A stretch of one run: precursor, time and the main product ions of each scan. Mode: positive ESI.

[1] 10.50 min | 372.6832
73.047:4 189.087:10 266.999:9 268.003:10 268.997:34 357.069:100

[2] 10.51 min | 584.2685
286.138:34 301.117:6 343.160:8 368.232:5 414.165:100

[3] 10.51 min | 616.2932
171.076:9 256.166:10 284.159:21 312.155:4 327.206:4 373.210:100 396.153:5 414.164:8 444.248:5 499.249:16 509.239:6 527.241:32 527.286:4 616.292:11

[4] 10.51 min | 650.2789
171.072:9 189.086:38 240.103:7 258.110:40 276.112:11 276.129:6 417.173:8 428.172:8 434.205:26 444.192:6 446.190:100 462.187:15 462.210:22 632.275:7

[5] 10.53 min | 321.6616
86.059:17 143.119:18 155.077:15 158.973:37 160.988:23 188.013:50 188.985:100 189.087:39 192.004:13 234.011:32 234.028:30 286.138:40 303.135:18 304.137:20

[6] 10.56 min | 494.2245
120.080:9 189.087:100 261.113:4 261.136:5 306.152:8 429.171:5 494.222:31

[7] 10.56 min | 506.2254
120.080:11 143.081:6 171.075:39 189.084:59 244.125:9 261.129:4 268.121:5 290.151:10 318.144:78 336.156:11 403.207:6 431.199:16 497.206:4 506.219:100

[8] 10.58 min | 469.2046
169.097:7 226.118:12 269.164:6 270.105:6 297.151:6 335.132:7 341.145:48 352.163:23 380.157:30 398.165:7 433.143:5 441.209:10 451.200:19 469.204:100

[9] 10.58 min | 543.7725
129.100:54 157.099:48 238.119:34 245.130:68 285.157:62 310.151:88 342.177:89 373.198:48 449.699:72 456.717:100 457.224:30 478.242:64 511.246:44 535.267:96

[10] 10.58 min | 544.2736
129.101:29 157.096:52 184.177:70 185.172:42 271.117:34 310.152:73 342.170:57 363.171:20 373.180:100 373.698:80 444.269:87 480.253:45 517.244:94 535.232:48

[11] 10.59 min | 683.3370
203.099:47 260.125:30 285.151:36 286.147:35 325.154:45 527.238:100 540.292:40 577.276:29 630.643:49 641.275:29 669.330:37 670.251:44 679.312:92 683.344:41

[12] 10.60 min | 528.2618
86.060:23 143.083:22 171.076:28 173.093:19 189.086:14 260.124:100 261.128:23 286.137:70 287.145:70 327.187:22 431.195:16 447.200:16 480.195:50 510.188:15

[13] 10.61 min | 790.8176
260.124:36 301.156:55 471.215:89 472.199:53 472.216:35 637.250:37 694.279:44 717.812:35 743.336:100 760.340:37 766.811:28 776.318:39 781.793:36 790.826:31

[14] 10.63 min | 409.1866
120.081:8 177.100:14 205.098:100 347.135:5

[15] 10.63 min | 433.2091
70.067:27 127.083:20 171.074:24 187.106:100 217.070:24 242.104:25 244.127:35 268.121:20 299.139:20 325.152:37 355.168:47 357.178:53 387.132:20 412.178:20

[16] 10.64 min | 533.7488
187.080:41 226.113:76 227.099:38 284.130:40 286.139:50 310.151:42 370.177:52 381.175:52 383.184:58 408.177:42 456.205:48 456.222:67 457.216:80 533.755:100

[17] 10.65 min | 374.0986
73.046:6 266.995:5 268.000:16 268.994:11 269.998:29 284.049:6 357.065:7 358.068:100

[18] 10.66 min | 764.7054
143.084:4 171.076:11 260.122:100 261.126:13 300.113:4 472.206:5 637.325:5 692.813:5 692.842:9 729.346:7 754.366:6

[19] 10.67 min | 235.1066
120.083:8 123.047:5 158.978:7 162.090:5 165.124:8 185.141:41 189.017:4 191.175:5 202.107:9 207.112:30 207.159:5 217.083:6 217.196:34 235.106:100

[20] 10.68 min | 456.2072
171.075:13 173.092:5 189.088:10 268.126:10 270.146:10 286.140:91 343.165:7 381.172:5 456.208:100

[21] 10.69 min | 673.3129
171.079:7 260.134:5 269.132:5 301.114:5 302.171:100 326.151:9 344.150:8 344.164:8 372.146:19 373.202:4 545.247:12 545.273:4 655.267:5 673.306:34

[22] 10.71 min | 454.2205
70.066:76 116.073:59 127.088:48 155.078:45 189.098:75 249.127:48 286.146:41 287.132:41 339.167:100 346.125:67 352.174:45 410.141:49 432.651:50 439.180:38

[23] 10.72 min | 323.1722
70.066:1 173.064:2 177.054:20 235.111:1 235.172:3 246.112:2 287.152:1 289.122:3 305.106:1 305.155:18 306.141:3 306.161:1 323.169:100

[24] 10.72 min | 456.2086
171.075:10 189.088:13 268.125:13 286.140:90 343.159:6 381.172:4 456.211:100

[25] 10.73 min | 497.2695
70.067:9 226.117:25 244.131:24 254.153:17 283.137:12 297.190:14 297.198:15 325.189:33 341.182:63 354.217:40 382.213:55 398.201:19 479.246:14 497.266:100

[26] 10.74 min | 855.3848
288.123:20 345.142:24 495.223:10 511.244:9 513.229:52 540.288:11 550.257:11 568.267:22 568.298:7 570.252:57 669.304:12 669.331:12 780.349:9 855.390:100

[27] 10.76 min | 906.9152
286.141:7 553.264:7 723.324:6 779.341:17 779.375:6 779.857:7 827.871:100 828.378:82 828.888:8 835.376:7 856.392:12 897.879:6 897.912:6 906.916:27

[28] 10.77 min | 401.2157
111.120:5 189.084:16 197.128:100 205.097:5 229.151:9 245.118:4 286.134:6 302.169:4 337.157:7 365.166:5 383.228:6 401.214:9

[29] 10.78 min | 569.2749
226.119:38 244.125:53 323.195:100 353.207:35 389.223:26 398.211:35 399.174:32 428.187:33 454.224:26 551.205:42 551.239:24 554.290:36 554.323:32 569.269:40

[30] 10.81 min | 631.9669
86.062:15 116.074:14 155.078:13 171.074:21 173.091:24 268.128:17 286.139:100 327.187:19 354.209:15 539.267:24 554.314:25 556.289:31 560.177:19 564.200:25

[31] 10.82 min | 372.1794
73.048:7 267.001:18 268.001:50 282.050:6 356.071:100

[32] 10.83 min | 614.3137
155.082:20 187.070:11 227.102:16 268.171:10 284.128:39 302.136:90 359.158:99 383.195:22 408.239:13 440.218:21 456.255:10 458.232:100 539.262:16 596.300:24

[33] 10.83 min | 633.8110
171.076:17 188.102:22 189.087:31 290.152:13 299.137:7 302.096:6 318.144:46 336.155:10 375.168:8 418.206:55 431.196:7 446.202:100 506.223:92 554.288:6

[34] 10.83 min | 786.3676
260.127:21 371.193:17 399.187:20 430.195:100 497.211:17 499.254:51 525.224:20 527.246:85 543.211:17 543.235:18 600.255:18 642.308:67 768.527:18 768.547:17

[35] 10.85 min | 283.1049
89.062:46 133.086:70 157.110:3 177.111:36 185.128:33 195.120:11 221.135:4 239.065:4 239.141:9 239.159:5 265.179:4 283.106:100

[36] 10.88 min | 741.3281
70.066:3 171.080:5 268.125:3 286.141:25 343.159:3 371.175:4 400.187:3 456.194:18 553.236:11 553.267:4 571.236:5 571.260:8 654.312:4 741.327:100

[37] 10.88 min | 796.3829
325.155:7 357.181:14 412.210:9 436.187:9 440.218:8 454.230:88 511.247:27 511.275:10 592.271:12 610.286:21 640.276:8 640.304:7 778.396:8 796.383:100

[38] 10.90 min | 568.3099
173.091:13 226.115:8 283.136:14 283.152:10 297.157:7 341.183:33 351.199:9 354.171:10 396.222:13 398.204:91 425.260:28 453.246:51 507.252:8 568.304:100

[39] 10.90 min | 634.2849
171.075:17 188.103:12 189.085:42 290.149:16 299.136:9 318.144:57 336.156:12 375.166:9 401.180:4 418.210:68 431.189:6 446.203:97 506.225:100

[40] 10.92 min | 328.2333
89.062:5 133.086:10 177.114:10 283.177:100 287.058:5 316.212:9 328.238:25

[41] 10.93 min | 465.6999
86.095:8 116.074:10 143.081:16 171.081:10 173.089:8 195.089:10 281.081:9 339.163:15 346.166:8 379.674:100 380.185:20 394.212:8 434.149:9 465.693:28

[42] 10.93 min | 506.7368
86.061:6 171.076:18 189.086:100 242.131:7 256.164:9 284.159:8 319.147:15 337.156:9 394.162:6 412.195:8 426.240:9 454.215:6 454.237:9 489.207:19

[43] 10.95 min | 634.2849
171.076:19 188.103:21 189.088:44 290.151:21 299.136:11 318.146:57 336.156:13 375.167:12 401.177:4 418.210:73 431.189:4 446.204:98 506.224:100 634.286:8

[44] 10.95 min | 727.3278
254.155:10 369.186:12 369.217:21 426.224:15 511.286:14 521.276:19 527.263:10 537.250:15 539.277:14 555.246:59 594.253:10 612.271:28 709.326:24 727.337:100

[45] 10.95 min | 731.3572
187.068:20 187.107:24 244.120:22 288.117:20 375.150:100 452.224:32 460.238:40 488.239:79 509.240:22 517.275:54 527.253:46 545.274:46 603.259:29 731.348:40

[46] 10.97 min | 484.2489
171.078:12 187.107:39 188.109:9 189.086:8 242.115:25 259.139:9 299.132:9 327.209:12 342.185:12 355.196:15 357.177:100 358.187:9 370.181:19 455.263:15

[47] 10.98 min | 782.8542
302.132:44 359.156:15 381.183:11 397.172:16 456.209:100 457.209:13 472.204:21 639.273:10 694.313:13 704.839:10 709.314:13 710.298:25 727.319:40 728.332:16

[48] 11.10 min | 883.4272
313.189:5 371.158:8 383.169:7 386.198:5 541.229:48 543.248:8 683.331:21 685.339:8 693.325:12 695.292:5 711.330:43 713.311:100 865.415:5 883.424:46

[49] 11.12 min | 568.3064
155.077:6 183.150:6 211.145:6 226.114:8 268.168:12 286.177:33 343.214:10 380.207:10 398.183:7 465.277:10 465.314:6 493.269:29 493.302:5 568.304:100

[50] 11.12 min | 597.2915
70.067:54 171.081:50 173.089:65 189.088:59 226.122:43 270.149:70 286.137:100 300.157:57 440.211:50 466.189:41 524.224:43 529.211:44 584.294:69 588.286:57

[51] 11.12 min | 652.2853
141.067:39 159.078:45 187.072:82 286.139:54 365.144:85 406.222:40 507.175:44 537.238:41 550.780:100 565.210:47 616.330:49 632.208:58 634.256:80 647.296:72

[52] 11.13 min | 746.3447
155.078:32 173.090:32 189.094:27 226.122:32 341.147:33 398.203:95 444.215:33 445.234:33 472.215:34 473.236:58 616.316:49 665.312:100 682.345:29 713.327:36

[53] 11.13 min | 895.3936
155.084:8 286.144:14 323.173:6 383.195:14 384.187:9 513.229:6 553.245:12 571.251:7 571.270:5 610.267:19 707.324:7 741.313:14 838.366:13 895.394:100

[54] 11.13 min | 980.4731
244.129:25 414.196:36 511.258:100 681.342:43 682.328:35 726.376:25 778.374:80 778.408:31 779.400:28 835.365:29 835.422:22 836.387:80 933.942:27 980.463:57

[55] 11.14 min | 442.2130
70.067:10 143.119:10 155.082:9 169.133:21 173.091:48 197.131:17 254.149:20 268.165:24 272.160:100 329.180:38 337.160:8 339.239:55 355.158:13 367.231:41

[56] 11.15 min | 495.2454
227.139:20 231.062:9 259.114:100 265.090:8 269.086:16 269.106:6 281.110:5 311.089:40 359.176:6 378.139:4 396.136:5 431.151:6 441.815:8 477.224:16

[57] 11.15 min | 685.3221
165.108:19 189.093:31 244.120:18 287.136:25 323.171:20 325.059:14 341.016:28 383.183:51 430.188:23 497.224:17 539.274:61 557.218:35 667.218:15 685.329:100

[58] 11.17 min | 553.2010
227.131:5 283.076:31 327.063:100 327.139:10 383.205:5 451.136:7 507.188:93 525.207:13 553.202:11

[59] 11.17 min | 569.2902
171.077:10 173.092:5 286.139:100 369.213:6 397.204:5 399.221:8 454.234:10 523.244:6 569.294:67

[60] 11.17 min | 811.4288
188.102:9 242.114:16 313.191:24 341.187:33 398.210:16 454.265:18 511.302:9 513.263:100 526.253:18 540.271:29 622.325:15 639.343:57 639.376:15 696.365:21

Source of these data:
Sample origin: Aspergillus sydowii
Mass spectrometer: TripleTOF 5600
Strain: EXF-12860
Time: 4 days
Method: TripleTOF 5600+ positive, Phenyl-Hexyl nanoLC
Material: culture supernatant
Treatment: 1 M NaCl (optimal)
Study: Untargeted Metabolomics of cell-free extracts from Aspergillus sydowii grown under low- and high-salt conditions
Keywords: untargeted metabolomics, exometabolome, aspergillus
